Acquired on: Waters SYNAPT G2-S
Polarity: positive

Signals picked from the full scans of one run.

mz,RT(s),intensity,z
377.3007,8,1.1e3,-
221.1520,9,9.9e2,-
393.1579,9,9.8e2,-
691.4824,10,1.2e3,-
239.0890,10,1.1e3,-
128.0814,10,7.9e2,-
149.0815,13,9.1e2,-
432.2220,14,1.1e3,-
195.0861,14,1.0e3,-
229.2713,14,9.7e2,-
325.2694,14,8.4e2,-
733.5448,15,1.4e3,-
801.6872,15,9.3e2,-
233.0770,16,1.2e3,-
88.0134,16,9.2e2,-
109.9691,16,8.6e2,-
265.1418,17,1.0e3,-
393.2011,17,8.8e2,-
605.3518,18,1.2e3,-
299.2572,18,1.0e3,-
689.5277,19,1.6e3,-
307.0948,20,7.8e3,-
399.1202,20,5.0e3,-
427.1134,20,2.9e3,-
215.0689,20,2.4e3,-
383.1262,20,2.3e3,-
345.0011,22,4.8e3,-
371.2431,22,3.2e3,-
371.2892,22,2.7e3,3
371.3581,22,2.6e3,-
341.3030,22,2.5e3,-
296.1971,22,2.4e3,-
463.2995,22,2.3e3,-
172.9779,22,2.2e3,-
371.2640,22,2.0e3,-
296.2932,22,1.9e3,-
460.2665,22,1.9e3,-
406.3138,22,1.9e3,-
365.1450,22,1.8e3,-
337.1800,22,1.4e3,-
